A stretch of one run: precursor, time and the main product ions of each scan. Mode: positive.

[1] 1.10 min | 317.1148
57.075(34)
81.069(23)
84.088(16)
85.101(19)
98.972(16)
123.117(33)
155.142(20)
179.184(17)
180.142(19)
214.945(15)
236.238(20)
246.231(74)
254.259(20)
256.965(109)
263.236(23)
264.240(95)
281.251(136)
282.251(703)
299.266(42)
300.220(21)
300.261(417)
317.115(999)

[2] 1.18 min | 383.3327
59.063(21)
81.072(12)
95.083(8)
105.072(7)
107.087(14)
119.086(10)
129.071(7)
133.065(87)
151.075(10)
157.101(13)
159.115(17)
163.149(12)
187.111(17)
231.100(61)
233.121(20)
249.113(56)
300.186(11)
301.140(378)
323.230(8)
365.313(25)
366.361(7)
383.331(999)

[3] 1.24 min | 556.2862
133.084(52)
157.051(48)
171.066(66)
171.100(37)
185.077(44)
227.128(40)
228.133(79)
257.137(408)
273.128(75)
273.144(33)
369.157(43)
371.226(198)
380.152(139)
397.141(61)
398.160(140)
415.279(161)
496.163(97)
496.293(87)
496.307(33)
522.279(148)
522.313(34)
556.285(999)

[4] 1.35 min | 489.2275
59.062(234)
105.075(13)
119.087(47)
120.092(13)
133.064(71)
134.069(21)
135.080(21)
141.090(11)
231.100(28)
234.121(17)
249.113(109)
250.114(102)
292.170(27)
309.173(27)
310.173(32)
392.344(21)
415.221(28)
416.215(77)
425.258(18)
426.234(41)
472.279(85)
489.229(999)

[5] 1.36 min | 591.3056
59.062(54)
121.067(7)
133.085(18)
165.091(8)
177.107(8)
178.115(11)
209.116(9)
239.150(8)
248.203(8)
291.231(18)
292.233(17)
368.070(15)
416.211(13)
509.226(10)
530.373(18)
532.251(14)
533.328(10)
573.407(20)
574.208(8)
574.242(19)
574.397(182)
591.308(999)

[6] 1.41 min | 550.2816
119.044(22)
119.085(192)
120.967(19)
237.140(21)
265.103(17)
265.115(17)
272.261(70)
387.287(20)
399.199(74)
413.171(21)
477.190(37)
489.240(30)
490.214(15)
504.243(23)
507.229(27)
507.244(30)
507.263(53)
533.195(16)
533.241(231)
533.267(389)
533.306(55)
550.283(999)

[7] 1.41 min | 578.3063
88.113(21)
119.087(73)
165.025(38)
184.071(49)
237.166(69)
339.029(21)
349.176(21)
395.094(66)
395.113(99)
427.217(19)
451.161(777)
479.179(57)
496.443(17)
498.414(17)
518.344(59)
520.337(265)
520.382(25)
533.234(62)
533.264(172)
535.247(60)
561.274(689)
578.308(999)

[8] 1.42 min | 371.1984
59.062(31)
71.051(12)
83.052(11)
88.116(10)
101.057(14)
119.083(9)
129.053(8)
147.115(13)
157.099(9)
158.106(7)
159.019(139)
185.130(8)
203.143(10)
204.145(8)
211.052(15)
215.081(69)
268.978(11)
311.189(9)
336.302(6)
355.057(10)
355.082(6)
371.196(999)

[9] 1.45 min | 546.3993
89.061(18)
121.064(18)
133.086(32)
147.083(8)
165.091(10)
177.108(15)
184.070(105)
209.118(10)
247.204(22)
291.227(49)
335.245(20)
403.218(20)
403.235(23)
426.156(10)
459.248(10)
485.189(9)
485.209(21)
528.340(12)
528.361(20)
529.258(29)
529.372(252)
546.396(999)

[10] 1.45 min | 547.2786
59.062(70)
119.084(61)
133.084(24)
165.089(17)
184.072(68)
185.074(17)
247.214(15)
291.233(26)
292.231(30)
383.142(47)
408.194(15)
413.194(28)
427.160(38)
445.135(16)
459.241(16)
460.256(24)
486.207(24)
529.349(26)
529.374(15)
530.355(46)
530.378(143)
547.278(999)

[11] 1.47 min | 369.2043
59.063(58)
105.067(28)
119.086(350)
123.112(30)
133.063(47)
135.077(57)
159.106(45)
164.956(23)
227.047(27)
266.977(59)
267.160(123)
267.179(36)
268.165(384)
286.165(38)
286.190(23)
301.148(35)
308.292(71)
309.061(32)
326.313(49)
327.071(49)
328.226(77)
369.209(999)

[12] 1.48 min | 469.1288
59.064(43)
85.026(75)
116.054(28)
133.081(45)
145.051(24)
280.162(33)
283.165(55)
349.162(999)
381.032(51)
407.160(13)
409.082(13)
409.182(263)
409.234(152)
425.188(27)
434.333(41)

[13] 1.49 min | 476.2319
59.061(14)
88.109(25)
161.037(11)
215.137(16)
223.049(59)
243.013(26)
271.205(28)
279.116(14)
313.258(45)
313.280(34)
335.182(10)
361.274(11)
375.119(16)
429.835(17)
431.176(999)
433.221(69)
433.243(46)
441.318(44)
459.269(18)
459.288(45)
476.232(686)

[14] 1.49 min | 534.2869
88.114(14)
103.088(7)
105.065(11)
105.072(26)
111.040(13)
162.953(12)
163.076(14)
229.087(10)
249.116(54)
313.264(7)
369.172(61)
383.168(8)
397.055(11)
413.167(11)
452.399(12)
474.215(30)
475.222(102)
489.230(297)
517.234(16)
517.284(9)
532.569(10)
534.289(999)

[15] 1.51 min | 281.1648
57.073(16)
93.033(17)
95.041(11)
121.028(26)
122.030(21)
123.033(30)
127.085(12)
133.097(12)
149.022(562)
150.026(799)
151.027(999)
160.990(23)
202.047(22)
203.046(16)
205.085(52)
206.088(69)
207.092(202)
245.228(12)
263.226(18)
281.164(259)

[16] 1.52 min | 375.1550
89.065(23)
97.077(42)
119.089(22)
129.089(42)
133.067(37)
133.078(17)
133.102(17)
141.069(56)
142.075(236)
147.118(18)
157.100(323)
160.111(19)
173.057(417)
217.084(44)
225.085(249)
256.962(88)
256.973(24)
326.244(49)
357.287(38)
358.269(85)
358.314(28)
375.157(999)

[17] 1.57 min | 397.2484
59.062(365)
89.058(5)
119.024(47)
119.088(95)
133.064(159)
135.085(57)
161.129(14)
173.095(14)
199.109(15)
199.121(15)
207.085(23)
207.096(12)
207.115(8)
216.945(40)
263.125(43)
271.154(80)
276.933(18)
279.152(36)
296.185(37)
379.315(95)
397.245(999)

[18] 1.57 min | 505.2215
59.062(267)
120.087(34)
135.104(55)
252.109(100)
363.289(353)
364.290(999)
389.111(31)
389.138(62)
422.317(129)
423.319(194)
445.091(133)
445.191(588)
461.105(34)
487.291(416)

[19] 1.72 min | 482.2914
239.234(11)
282.277(12)
339.289(132)
340.293(112)
341.274(999)
464.296(12)
465.379(19)
482.299(680)

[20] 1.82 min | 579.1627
88.113(24)
117.011(28)
213.164(10)
229.009(13)
279.122(10)
301.139(999)
433.152(51)
435.157(23)
457.195(49)
457.210(27)
458.209(150)
491.225(11)
518.250(35)
519.256(173)
549.162(142)
579.163(324)

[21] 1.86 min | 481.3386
62.062(10)
266.257(16)
309.297(47)
339.289(144)
340.294(999)
420.261(38)
463.300(276)

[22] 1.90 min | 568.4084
184.074(245)
481.306(16)
492.343(39)
507.217(25)
510.353(999)
568.404(204)

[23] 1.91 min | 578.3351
88.087(5)
88.114(165)
119.084(7)
192.957(11)
229.000(20)
282.278(51)
300.291(52)
321.210(11)
393.081(5)
435.167(51)
449.149(9)
457.200(464)
475.211(16)
491.235(17)
517.153(18)
517.220(7)
518.255(531)
519.283(6)
533.290(12)
561.275(12)
576.510(6)
578.337(999)

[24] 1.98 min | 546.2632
88.111(15)
135.082(10)
161.962(24)
179.980(22)
291.240(23)
321.205(20)
339.284(12)
339.314(16)
444.206(14)
444.226(35)
457.201(154)
486.274(39)
487.270(119)
500.228(15)
500.250(10)
501.267(20)
503.196(51)
503.226(73)
518.249(150)
529.366(10)
529.399(20)
546.257(999)

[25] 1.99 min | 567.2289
59.064(110)
119.081(5)
133.060(8)
297.139(8)
368.286(14)
466.173(5)
466.189(10)
480.309(57)
482.266(10)
485.105(5)
509.314(8)
526.248(98)
550.289(6)
567.237(999)

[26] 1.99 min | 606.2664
104.102(14)
161.962(40)
184.069(23)
235.994(21)
321.224(77)
444.206(76)
444.228(29)
457.212(289)
458.242(15)
463.224(22)
503.195(99)
503.219(127)
518.255(350)
524.264(16)
524.285(47)
532.322(32)
532.340(85)
546.251(999)
548.287(24)
548.320(93)
548.370(57)
606.271(698)

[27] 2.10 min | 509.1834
104.111(36)
159.081(18)
167.989(18)
175.018(17)
184.072(24)
223.050(113)
241.060(22)
279.112(30)
321.026(47)
367.283(45)
368.284(280)
378.082(16)
379.099(94)
380.094(62)
397.060(71)
435.164(16)
436.161(32)
448.243(36)
453.123(291)
492.227(119)
492.356(16)
509.183(999)

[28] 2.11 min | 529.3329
104.107(32)
133.083(9)
135.089(23)
162.948(32)
327.199(13)
327.302(10)
328.203(44)
329.203(63)
330.209(65)
433.287(15)
469.281(19)
470.279(127)
486.259(16)
492.334(16)
492.348(62)
499.780(12)
499.797(33)
512.217(26)
512.418(52)
527.634(18)
527.656(8)
529.329(999)

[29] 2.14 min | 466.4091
239.149(218)
292.299(326)
293.301(186)
294.306(540)
310.309(181)
311.313(133)
312.317(392)
392.281(99)
421.353(67)
423.288(86)
448.311(685)
466.412(999)

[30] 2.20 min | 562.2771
74.098(24)
119.084(16)
161.964(25)
235.998(22)
379.253(13)
441.204(752)
442.203(12)
452.176(17)
459.229(24)
501.160(22)
501.186(12)
502.258(999)
503.248(47)
503.266(21)
524.248(13)
531.260(27)
531.284(17)

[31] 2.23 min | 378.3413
83.083(59)
89.063(130)
90.063(61)
100.112(604)
133.091(131)
148.023(89)
151.092(284)
151.108(60)
175.016(64)
195.119(484)
196.124(295)
217.058(48)
262.052(79)
295.182(139)
295.194(209)
296.192(999)
297.010(56)
318.181(202)
322.037(58)
325.213(117)
333.307(89)
337.218(276)

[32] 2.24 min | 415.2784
119.085(147)
135.080(20)
281.136(10)
294.260(12)
295.195(999)
296.199(25)
313.204(47)
355.220(157)
355.253(91)
373.227(13)
415.284(562)

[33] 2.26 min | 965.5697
435.384(11)
459.222(19)
502.270(65)
564.218(17)
582.223(10)
589.319(21)
613.222(16)
625.259(18)
649.399(61)
656.258(32)
843.446(17)
843.482(10)
845.615(196)
861.457(20)
861.478(10)
879.477(17)
904.513(165)
904.564(17)
905.644(27)
905.683(14)
922.531(48)
965.565(999)

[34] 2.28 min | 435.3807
57.074(24)
59.063(201)
71.051(18)
82.991(32)
117.009(24)
147.021(47)
157.133(17)
159.023(22)
165.032(115)
183.042(258)
215.081(20)
229.001(421)
295.191(24)
353.253(52)
375.153(27)
377.144(20)
377.194(111)
379.103(124)
379.131(20)
400.346(28)
418.211(14)
435.379(999)

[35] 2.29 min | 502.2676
88.110(7)
161.956(6)
339.282(7)
359.216(13)
361.267(17)
382.250(9)
405.340(7)
415.209(7)
429.162(32)
429.185(6)
441.206(228)
443.259(13)
453.347(6)
459.222(45)
459.247(13)
484.280(12)
485.192(6)
485.217(37)
485.239(10)
485.293(10)
485.346(14)
502.270(999)

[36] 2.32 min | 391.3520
57.072(17)
59.063(88)
71.086(23)
113.131(24)
121.029(15)
149.023(999)
167.032(137)
261.153(11)
279.157(91)
331.145(15)
391.350(267)

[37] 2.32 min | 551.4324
119.084(166)
120.089(130)
133.066(66)
205.087(28)
235.152(38)
237.161(71)
237.173(33)
238.164(65)
279.124(48)
295.194(615)
309.132(108)
310.131(31)
397.204(33)
400.217(29)
414.209(34)
431.136(68)
439.155(66)
464.314(82)
493.345(31)
533.282(30)
534.289(999)
551.431(977)

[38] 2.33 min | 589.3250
59.063(115)
311.256(67)
531.271(8)
587.453(6)
589.327(999)

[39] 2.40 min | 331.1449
91.056(37)
98.984(43)
147.080(26)
149.023(55)
150.028(27)
205.101(85)
206.093(35)
220.124(714)
223.146(52)
225.066(68)
233.138(26)
234.133(31)
234.151(25)
235.148(722)
236.118(94)
237.159(42)
251.141(94)
281.109(42)
313.133(37)
314.147(92)
314.275(54)
331.146(999)

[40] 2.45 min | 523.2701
59.062(115)
104.111(7)
133.081(10)
184.073(43)
185.079(7)
220.118(10)
235.148(24)
237.174(8)
327.193(7)
331.149(28)
403.215(92)
441.169(6)
463.133(10)
463.203(8)
463.212(6)
463.235(6)
463.304(6)
505.339(20)
506.248(8)
521.570(5)
521.681(15)
523.267(999)

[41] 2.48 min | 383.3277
59.065(10)
81.071(18)
107.051(7)
119.086(33)
142.079(8)
157.109(21)
161.090(8)
229.160(19)
236.938(10)
247.240(8)
301.140(472)
301.208(29)
305.232(6)
323.220(42)
339.001(9)
365.309(22)
365.347(32)
383.328(999)

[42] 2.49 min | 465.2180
131.085(46)
155.009(64)
167.058(30)
186.995(63)
220.122(424)
223.150(126)
225.067(82)
235.146(964)
237.165(358)
281.104(164)
281.116(48)
292.299(39)
292.332(39)
293.302(409)
299.118(155)
301.136(75)
310.311(56)
311.313(209)
331.146(999)
361.205(65)
405.215(202)
447.309(216)

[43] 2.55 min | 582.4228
104.109(14)
184.073(102)
219.177(25)
302.143(62)
303.152(23)
337.040(18)
338.018(18)
393.099(19)
461.216(26)
470.131(10)
506.354(54)
506.375(22)
522.283(17)
524.372(999)
526.175(97)
526.199(21)
547.351(23)
565.253(23)
582.418(201)

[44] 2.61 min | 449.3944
59.063(283)
117.076(22)
368.325(93)
414.315(56)
414.361(28)
449.389(999)

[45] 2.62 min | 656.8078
337.016(20)
339.033(11)
393.084(15)
394.082(11)
395.090(16)
525.181(47)
526.190(35)
527.183(66)
581.239(226)
582.243(97)
583.246(362)
584.253(23)
637.304(532)
638.311(42)
639.309(999)
640.317(105)
648.285(11)
654.332(105)
656.808(185)

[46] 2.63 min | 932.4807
279.157(18)
581.241(76)
637.304(999)
654.329(692)
932.483(188)

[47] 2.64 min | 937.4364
301.141(350)
659.287(858)
937.438(999)

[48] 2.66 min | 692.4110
119.085(68)
184.077(14)
259.168(18)
279.116(21)
295.114(32)
413.195(20)
413.264(21)
414.273(20)
485.248(18)
541.319(94)
545.254(66)
563.264(134)
577.516(345)
581.252(48)
582.248(23)
601.305(30)
637.298(17)
644.304(14)
659.268(30)
659.295(18)
675.390(999)
692.416(647)

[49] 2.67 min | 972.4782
525.180(16)
581.242(118)
637.305(999)
638.308(73)
654.331(407)
655.335(28)
972.480(367)

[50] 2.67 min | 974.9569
525.182(12)
581.244(109)
582.252(26)
637.304(987)
638.307(122)
639.307(45)
640.308(17)
641.313(11)
654.329(273)
655.339(42)
656.342(19)
657.344(11)
659.285(676)
660.295(35)
966.440(49)
966.953(15)
971.843(15)
974.961(999)

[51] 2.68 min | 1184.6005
119.086(20)
263.126(11)
307.119(14)
397.201(42)
411.179(24)
531.274(999)
548.300(132)
637.304(77)
654.325(39)
1184.602(668)

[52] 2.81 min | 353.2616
57.075(28)
59.068(29)
74.098(240)
75.101(49)
98.976(25)
107.081(52)
123.117(41)
127.079(14)
128.955(42)
193.194(17)
195.097(87)
270.109(61)
308.296(999)
321.273(45)
335.251(23)
336.329(598)

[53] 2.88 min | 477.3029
59.062(131)
134.089(20)
155.104(5)
173.101(11)
199.104(18)
229.004(13)
274.962(28)
399.335(26)
403.204(43)
442.319(96)
459.361(37)
460.276(40)
460.294(73)
475.778(9)
477.308(999)

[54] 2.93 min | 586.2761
119.087(15)
159.078(14)
201.955(17)
243.967(85)
257.982(18)
488.315(37)
492.333(20)
525.225(760)
526.255(505)
540.252(15)
541.257(46)
541.273(13)
541.286(15)
569.360(43)
584.457(8)
586.278(999)

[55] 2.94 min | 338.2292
59.062(999)
59.084(23)
60.065(127)
60.083(196)
88.111(14)
149.021(81)
246.179(46)
279.148(25)
280.096(102)
321.180(40)
321.233(13)
338.225(945)

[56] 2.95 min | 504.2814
119.085(6)
136.935(6)
161.964(16)
174.124(9)
203.082(6)
443.227(225)
461.227(7)
461.251(29)
469.357(7)
487.273(16)
487.306(25)
504.279(999)

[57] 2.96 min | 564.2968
161.962(36)
179.970(12)
236.001(17)
387.200(11)
443.221(452)
461.237(74)
503.179(27)
503.253(15)
504.272(999)
505.281(12)
522.307(10)
564.298(467)

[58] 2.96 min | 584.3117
104.109(8)
107.048(8)
141.073(7)
145.062(10)
159.079(98)
175.012(23)
219.169(22)
220.169(6)
231.079(41)
253.119(6)
277.215(7)
301.142(10)
371.224(29)
483.190(71)
483.210(37)
524.249(27)
526.254(52)
537.548(18)
539.258(578)
584.311(999)

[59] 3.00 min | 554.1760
207.033(82)
223.062(211)
266.998(152)
281.049(163)
297.085(55)
341.015(28)
355.070(604)
371.102(999)
419.183(45)
420.180(87)
519.134(46)
537.146(78)
537.436(63)
554.173(334)

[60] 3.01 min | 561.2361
107.084(7)
419.354(17)
420.331(7)
420.351(30)
420.366(26)
440.960(11)
500.887(8)
502.291(70)
561.238(999)

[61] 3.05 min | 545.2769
144.945(10)
165.031(25)
183.041(123)
229.002(266)
361.098(10)
379.106(90)
435.168(999)
545.279(490)

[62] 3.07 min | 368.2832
59.063(10)
88.112(127)
89.114(45)
89.124(17)
102.094(32)
228.197(8)
298.926(13)
309.285(89)
327.239(28)
350.293(39)
351.189(15)
368.284(999)

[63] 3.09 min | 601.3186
59.061(15)
71.065(268)
133.082(70)
301.138(52)
416.256(82)
439.215(84)
481.207(88)
481.224(243)
540.224(47)
541.245(492)
541.276(422)
601.314(999)

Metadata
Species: Mus musculus
Sample: time: 16 weeks of age; strain: C57BL/6; treatment: control diet; material: sciatic nerve
Study: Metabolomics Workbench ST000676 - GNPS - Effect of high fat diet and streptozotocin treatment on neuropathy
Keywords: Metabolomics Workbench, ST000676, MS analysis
